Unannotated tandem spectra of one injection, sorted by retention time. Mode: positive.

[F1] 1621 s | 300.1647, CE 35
Major [above 25% of base peak] | 121.040
Moderate [5-25%] | 103.009 / 137.985
Minor [below 5%] | 246.144

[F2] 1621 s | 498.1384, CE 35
Major [above 25% of base peak] | 335.962 / 438.043
Moderate [5-25%] | 276.028 / 378.068
Minor [below 5%] | 337.039 / 360.067 / 419.965

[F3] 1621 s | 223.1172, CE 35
Major [above 25% of base peak] | 162.864
Moderate [5-25%] | 144.986 / 152.013 / 205.035 / 207.035
Minor [below 5%] | 182.011 / 208.889

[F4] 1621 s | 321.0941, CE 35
Major [above 25% of base peak] | 236.113
Moderate [5-25%] | 303.085
Minor [below 5%] | 215.047 / 219.189 / 260.317 / 261.225 / 274.793 / 290.997

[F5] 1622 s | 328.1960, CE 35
Major [above 25% of base peak] | 120.977
Moderate [5-25%] | 103.003 / 282.912 / 310.202
Minor [below 5%] | 166.134 / 217.058 / 300.257

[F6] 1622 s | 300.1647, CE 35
Major [above 25% of base peak] | 120.987 / 282.846
Moderate [5-25%] | 138.058 / 282.188
Minor [below 5%] | 103.015 / 246.173

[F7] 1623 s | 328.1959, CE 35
Major [above 25% of base peak] | 121.059
Moderate [5-25%] | 103.027 / 282.814 / 310.343
Minor [below 5%] | 165.978 / 224.093 / 319.047

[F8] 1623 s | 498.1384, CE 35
Major [above 25% of base peak] | 276.000 / 335.994 / 438.106
Moderate [5-25%] | 360.103 / 378.012
Minor [below 5%] | 347.846 / 419.946

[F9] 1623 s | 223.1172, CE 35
Major [above 25% of base peak] | 162.884 / 207.031
Moderate [5-25%] | 144.980 / 151.969 / 204.916
Minor [below 5%] | 127.039 / 177.080 / 182.108 / 195.096 / 208.876

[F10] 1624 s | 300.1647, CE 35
Major [above 25% of base peak] | 120.970 / 282.754
Moderate [5-25%] | 138.013 / 281.699
Minor [below 5%] | 103.034

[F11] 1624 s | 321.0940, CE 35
Major [above 25% of base peak] | 236.197
Moderate [5-25%] | 275.013 / 303.021 / 311.948
Minor [below 5%] | 158.996 / 210.073 / 215.014 / 219.108 / 230.875 / 260.921 / 277.117 / 291.058 / 297.927 / 302.077

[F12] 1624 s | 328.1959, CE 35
Major [above 25% of base peak] | 120.964
Moderate [5-25%] | 103.006 / 310.225
Minor [below 5%] | 166.024

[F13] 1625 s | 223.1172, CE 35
Major [above 25% of base peak] | 162.935 / 206.967
Moderate [5-25%] | 145.014 / 152.086 / 205.049
Minor [below 5%] | 177.011 / 181.928 / 192.193 / 193.089 / 208.975

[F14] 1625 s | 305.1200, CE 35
Major [above 25% of base peak] | 142.923
Moderate [5-25%] | 185.148 / 286.122 / 287.187
Minor [below 5%] | 170.926 / 215.030 / 221.988 / 230.089 / 258.157 / 259.142 / 264.035 / 290.700 / 295.859

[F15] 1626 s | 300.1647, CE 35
Major [above 25% of base peak] | 120.935
Moderate [5-25%] | 138.024
Minor [below 5%] | 103.082 / 281.170 / 281.809

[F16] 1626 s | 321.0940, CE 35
Major [above 25% of base peak] | 236.118
Moderate [5-25%] | 230.976 / 303.118
Minor [below 5%] | 210.158 / 213.266 / 255.154 / 261.181 / 274.975 / 276.183 / 285.033 / 293.265 / 298.154 / 312.375

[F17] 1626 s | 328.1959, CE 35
Major [above 25% of base peak] | 121.042
Moderate [5-25%] | 103.058 / 310.087
Minor [below 5%] | 166.043 / 282.044 / 282.758 / 299.140

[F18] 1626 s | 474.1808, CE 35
Major [above 25% of base peak] | 392.892 / 410.951
Moderate [5-25%] | 231.099 / 249.012 / 374.365 / 375.039 / 410.206
Minor [below 5%] | 356.889 / 456.182 / 456.880

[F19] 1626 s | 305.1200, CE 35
Major [above 25% of base peak] | 143.030
Moderate [5-25%] | 144.154 / 161.168 / 185.098 / 286.162 / 287.051
Minor [below 5%] | 183.006 / 214.915 / 258.087 / 259.032 / 263.995 / 277.222

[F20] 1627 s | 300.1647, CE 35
Major [above 25% of base peak] | 120.971 / 282.707
Moderate [5-25%] | 103.041 / 138.032
Minor [below 5%] | 246.115

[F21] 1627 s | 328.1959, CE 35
Major [above 25% of base peak] | 120.993
Moderate [5-25%] | 103.105
Minor [below 5%] | 282.112 / 282.805 / 309.861

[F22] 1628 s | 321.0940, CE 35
Major [above 25% of base peak] | 236.173 / 303.083
Moderate [5-25%] | 219.115 / 260.930 / 291.272
Minor [below 5%] | 95.061 / 210.257 / 215.012 / 231.009 / 233.141 / 270.250 / 275.221 / 304.152

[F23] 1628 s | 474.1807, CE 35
Major [above 25% of base peak] | 393.015 / 410.902
Moderate [5-25%] | 231.021 / 248.937 / 374.398 / 375.064 / 410.283
Minor [below 5%] | 213.002 / 357.064 / 392.229 / 456.506

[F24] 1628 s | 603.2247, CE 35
Major [above 25% of base peak] | 452.068 / 492.149
Moderate [5-25%] | 226.135 / 323.054 / 341.069 / 470.504 / 498.520 / 567.278 / 584.287 / 585.387
Minor [below 5%] | 248.135 / 404.282 / 410.449 / 423.335 / 474.222 / 513.114 / 547.313 / 566.580

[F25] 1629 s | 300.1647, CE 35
Major [above 25% of base peak] | 120.980 / 282.753
Moderate [5-25%] | 138.038 / 281.754
Minor [below 5%] | 103.052

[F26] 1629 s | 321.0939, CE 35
Major [above 25% of base peak] | 236.121
Moderate [5-25%] | 210.058 / 219.120 / 261.082 / 275.082 / 303.286 / 312.187
Minor [below 5%] | 159.109 / 177.099 / 200.835 / 214.963 / 231.184 / 240.254 / 254.907 / 262.097 / 288.954 / 302.270

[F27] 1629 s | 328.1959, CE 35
Major [above 25% of base peak] | 120.939
Moderate [5-25%] | 102.965 / 310.382

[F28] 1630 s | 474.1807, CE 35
Major [above 25% of base peak] | 392.913 / 411.002
Moderate [5-25%] | 230.996 / 249.087 / 374.936 / 410.267
Minor [below 5%] | 213.047 / 357.080 / 456.400

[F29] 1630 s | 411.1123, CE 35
Major [above 25% of base peak] | 213.034 / 231.010 / 249.135 / 392.376 / 393.150
Moderate [5-25%] | 260.920 / 277.016 / 291.182 / 305.184 / 321.006 / 349.083 / 350.787 / 365.094 / 374.962
Minor [below 5%] | 272.916 / 292.289 / 401.288 / 402.086

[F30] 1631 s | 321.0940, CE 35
Major [above 25% of base peak] | 236.284
Moderate [5-25%] | 159.001 / 210.038 / 219.260 / 275.063 / 303.310
Minor [below 5%] | 164.037 / 191.164 / 201.089 / 220.196 / 222.846 / 231.017 / 260.967 / 262.208 / 275.806 / 280.130 / 284.929 / 291.148

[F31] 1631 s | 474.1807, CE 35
Major [above 25% of base peak] | 393.013 / 410.773
Moderate [5-25%] | 230.974 / 248.859 / 375.135 / 392.361
Minor [below 5%] | 357.188

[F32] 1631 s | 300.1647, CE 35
Major [above 25% of base peak] | 121.013 / 282.693
Moderate [5-25%] | 138.099
Minor [below 5%] | 103.026 / 246.150

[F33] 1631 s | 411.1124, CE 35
Major [above 25% of base peak] | 392.889
Moderate [5-25%] | 213.082 / 231.073 / 249.088 / 260.994 / 277.015 / 321.176 / 349.021 / 374.999
Minor [below 5%] | 127.062 / 289.216 / 305.229 / 333.190 / 344.415 / 350.996 / 357.080 / 365.014 / 401.387

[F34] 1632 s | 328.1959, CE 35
Major [above 25% of base peak] | 120.971
Moderate [5-25%] | 310.080
Minor [below 5%] | 102.941 / 166.107 / 201.953 / 282.186 / 283.051 / 299.287 / 311.055

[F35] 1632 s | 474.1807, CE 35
Major [above 25% of base peak] | 392.914 / 410.809
Moderate [5-25%] | 231.101 / 248.817 / 374.388 / 375.067
Minor [below 5%] | 357.061

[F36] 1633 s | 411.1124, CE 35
Major [above 25% of base peak] | 393.000
Moderate [5-25%] | 213.170 / 231.121 / 248.855 / 277.067 / 392.292
Minor [below 5%] | 127.067 / 260.933 / 305.054 / 307.168 / 310.304 / 320.909 / 349.146 / 357.196 / 365.293 / 367.310 / 375.208 / 401.271

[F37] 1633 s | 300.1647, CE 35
Major [above 25% of base peak] | 120.953
Moderate [5-25%] | 103.032 / 137.933 / 281.715
Minor [below 5%] | 246.173

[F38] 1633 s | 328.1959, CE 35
Major [above 25% of base peak] | 121.023
Moderate [5-25%] | 102.953 / 310.267
Minor [below 5%] | 148.977 / 165.899 / 282.098 / 282.799

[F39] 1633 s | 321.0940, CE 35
Major [above 25% of base peak] | 236.199 / 275.112 / 303.134
Moderate [5-25%] | 196.930 / 208.905 / 209.992 / 219.073 / 231.058 / 237.054 / 257.208 / 262.993 / 267.266 / 270.164 / 276.145 / 302.292 / 312.310
Minor [below 5%] | 204.879 / 306.163

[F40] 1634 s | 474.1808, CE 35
Major [above 25% of base peak] | 393.035 / 410.306 / 411.032
Moderate [5-25%] | 230.972 / 248.962 / 374.926 / 392.318
Minor [below 5%] | 213.094 / 356.983

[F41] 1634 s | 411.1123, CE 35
Major [above 25% of base peak] | 213.074 / 230.926 / 392.427 / 393.053
Moderate [5-25%] | 248.891 / 277.057 / 321.136 / 350.829 / 375.118
Minor [below 5%] | 127.013 / 261.047 / 292.255 / 305.144 / 309.080 / 357.109 / 365.224 / 367.305 / 401.372

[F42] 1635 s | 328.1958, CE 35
Major [above 25% of base peak] | 120.994
Moderate [5-25%] | 103.063 / 166.188 / 310.187
Minor [below 5%] | 231.264 / 282.093 / 282.740 / 299.375 / 300.315

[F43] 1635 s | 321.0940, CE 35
Major [above 25% of base peak] | 236.195 / 275.051 / 303.151
Moderate [5-25%] | 158.111 / 159.038 / 219.142 / 231.013 / 276.203 / 280.172 / 298.208 / 312.261
Minor [below 5%] | 162.884 / 201.259 / 215.116 / 218.119 / 235.101 / 261.133 / 277.203

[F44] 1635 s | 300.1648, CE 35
Major [above 25% of base peak] | 120.997 / 282.014 / 282.739
Moderate [5-25%] | 138.034
Minor [below 5%] | 102.933 / 119.840 / 246.146

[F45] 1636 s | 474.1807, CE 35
Major [above 25% of base peak] | 393.055 / 410.965
Moderate [5-25%] | 230.982 / 248.831 / 375.029 / 392.263 / 410.089
Minor [below 5%] | 374.406 / 456.507

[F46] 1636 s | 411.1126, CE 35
Major [above 25% of base peak] | 230.899 / 392.367 / 393.047
Moderate [5-25%] | 213.081 / 249.029 / 356.897 / 365.107 / 374.938
Minor [below 5%] | 126.906 / 271.108 / 277.161 / 292.206 / 293.156 / 311.299 / 321.181 / 349.033 / 366.707 / 374.174

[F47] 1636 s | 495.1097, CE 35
Major [above 25% of base peak] | 451.180
Minor [below 5%] | 409.190 / 476.230 / 477.266

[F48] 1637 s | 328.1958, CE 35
Major [above 25% of base peak] | 120.979
Moderate [5-25%] | 103.025 / 282.065 / 283.021 / 299.025 / 310.372
Minor [below 5%] | 133.021 / 202.147 / 286.690 / 292.086 / 309.681

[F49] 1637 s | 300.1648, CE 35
Major [above 25% of base peak] | 121.010 / 282.270 / 282.972
Moderate [5-25%] | 138.035 / 281.180
Minor [below 5%] | 102.935 / 161.992 / 197.783 / 246.139 / 263.997 / 276.865

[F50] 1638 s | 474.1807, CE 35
Major [above 25% of base peak] | 392.999 / 410.878
Moderate [5-25%] | 231.054 / 248.855 / 375.034 / 392.334 / 410.079
Minor [below 5%] | 357.129 / 374.208

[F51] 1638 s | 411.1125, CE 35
Major [above 25% of base peak] | 392.914
Moderate [5-25%] | 213.119 / 230.971 / 249.029 / 276.965 / 375.090
Minor [below 5%] | 126.923 / 248.219 / 260.899 / 264.225 / 271.215 / 292.153 / 293.276 / 306.973 / 321.100 / 365.188 / 366.698 / 374.330

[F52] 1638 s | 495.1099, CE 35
Major [above 25% of base peak] | 451.168
Minor [below 5%] | 409.316

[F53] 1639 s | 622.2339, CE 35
Major [above 25% of base peak] | 392.885 / 411.046 / 576.217 / 604.232
Moderate [5-25%] | 231.190 / 248.858 / 303.236 / 374.980 / 410.395 / 416.106 / 423.741 / 453.203 / 459.209 / 460.239 / 486.050 / 505.400 / 572.290 / 580.113

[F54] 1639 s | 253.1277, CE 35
Major [above 25% of base peak] | 90.897 / 207.087 / 216.985 / 224.981 / 235.081
Moderate [5-25%] | 73.044 / 123.059 / 124.162 / 130.985 / 137.019 / 144.991 / 151.089 / 163.066 / 182.067 / 195.241 / 198.987 / 208.160 / 236.158

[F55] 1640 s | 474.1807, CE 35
Major [above 25% of base peak] | 393.022 / 410.788
Moderate [5-25%] | 230.938 / 248.883 / 374.888 / 392.304

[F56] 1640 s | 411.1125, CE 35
Major [above 25% of base peak] | 393.099
Moderate [5-25%] | 213.175 / 231.091 / 249.136 / 357.008 / 364.998 / 374.922 / 392.349
Minor [below 5%] | 126.920 / 230.171 / 247.044 / 261.047 / 277.125 / 292.230 / 307.179 / 349.227 / 367.079 / 401.370

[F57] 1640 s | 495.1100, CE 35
Major [above 25% of base peak] | 451.167
Minor [below 5%] | 409.145 / 477.262

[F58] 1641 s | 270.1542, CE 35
Major [above 25% of base peak] | 252.069 / 252.967
Moderate [5-25%] | 158.203 / 165.157 / 170.127 / 180.105 / 212.181 / 224.184 / 225.901 / 228.852 / 234.031 / 239.735 / 241.975 / 247.120 / 248.268 / 260.851 / 264.005
Minor [below 5%] | 225.148

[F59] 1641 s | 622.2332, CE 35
Major [above 25% of base peak] | 231.080 / 392.902 / 410.732 / 576.283
Moderate [5-25%] | 212.923 / 247.844 / 253.017 / 358.441 / 374.849 / 416.282 / 441.847 / 503.211 / 541.092 / 573.523 / 584.528 / 603.232 / 604.066 / 605.358

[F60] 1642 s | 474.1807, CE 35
Major [above 25% of base peak] | 392.925 / 410.870
Moderate [5-25%] | 231.011 / 248.955 / 374.943 / 410.235
Minor [below 5%] | 212.896 / 357.138 / 374.287

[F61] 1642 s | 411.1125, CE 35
Major [above 25% of base peak] | 231.032 / 392.378 / 393.052
Moderate [5-25%] | 213.086 / 248.989 / 375.176
Minor [below 5%] | 126.962 / 260.980 / 270.775 / 292.191 / 293.240 / 306.223 / 321.045 / 351.070 / 357.133 / 374.329 / 401.263 / 401.871

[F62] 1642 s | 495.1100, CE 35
Major [above 25% of base peak] | 451.162
Minor [below 5%] | 409.182 / 477.216

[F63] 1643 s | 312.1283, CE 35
Major [above 25% of base peak] | 248.866
Moderate [5-25%] | 294.679
Minor [below 5%] | 231.110 / 266.128

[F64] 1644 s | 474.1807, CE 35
Major [above 25% of base peak] | 392.925 / 410.918
Moderate [5-25%] | 230.991 / 248.929 / 374.319 / 375.018 / 410.249
Minor [below 5%] | 212.957 / 357.183

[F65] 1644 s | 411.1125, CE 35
Major [above 25% of base peak] | 230.920 / 393.037
Moderate [5-25%] | 213.060 / 249.011 / 292.207 / 375.012 / 392.404
Minor [below 5%] | 126.987 / 229.104 / 248.163 / 261.093 / 271.104 / 277.020 / 293.170 / 320.979 / 349.108 / 356.920 / 374.298

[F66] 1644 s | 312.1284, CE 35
Major [above 25% of base peak] | 248.916
Moderate [5-25%] | 294.345 / 294.965
Minor [below 5%] | 231.111 / 266.119

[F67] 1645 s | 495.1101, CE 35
Major [above 25% of base peak] | 451.241
Minor [below 5%] | 409.265

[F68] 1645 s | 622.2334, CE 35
Major [above 25% of base peak] | 230.933 / 375.046 / 393.004 / 410.954 / 576.080
Moderate [5-25%] | 212.936 / 357.177 / 367.088 / 388.235 / 409.891 / 475.336 / 489.579 / 490.274 / 503.350 / 554.177 / 578.130 / 603.088 / 604.223

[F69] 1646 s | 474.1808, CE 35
Major [above 25% of base peak] | 392.978 / 410.219 / 410.915
Moderate [5-25%] | 231.111 / 248.911 / 374.952 / 392.280
Minor [below 5%] | 357.132

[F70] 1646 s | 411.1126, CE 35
Major [above 25% of base peak] | 230.934 / 392.926
Moderate [5-25%] | 213.016 / 249.226 / 374.979
Minor [below 5%] | 127.007 / 293.119 / 307.152 / 321.292 / 349.147 / 367.162

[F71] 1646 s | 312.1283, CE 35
Major [above 25% of base peak] | 248.845
Moderate [5-25%] | 294.860
Minor [below 5%] | 231.054 / 266.058 / 294.147

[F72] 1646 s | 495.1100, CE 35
Major [above 25% of base peak] | 451.193
Minor [below 5%] | 409.161

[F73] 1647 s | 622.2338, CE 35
Major [above 25% of base peak] | 212.122 / 230.918 / 249.031 / 375.084 / 392.790 / 410.801 / 504.337 / 576.342 / 603.156 / 609.718
Moderate [5-25%] | 253.263 / 393.402 / 430.427 / 439.226 / 575.515 / 578.418 / 601.596 / 604.284

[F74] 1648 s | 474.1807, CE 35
Major [above 25% of base peak] | 392.897 / 410.930
Moderate [5-25%] | 231.025 / 249.023 / 374.981 / 410.296
Minor [below 5%] | 356.953 / 374.068 / 409.234

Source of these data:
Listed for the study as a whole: Petroselinum crispum, blank sample
Mass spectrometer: LTQ-FT (Thermo Fisher Scientific)
This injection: cultivar: Paramount; organism: Petroselinum crispum; tissue: shoot
Study: LC-MS analysis of parsley
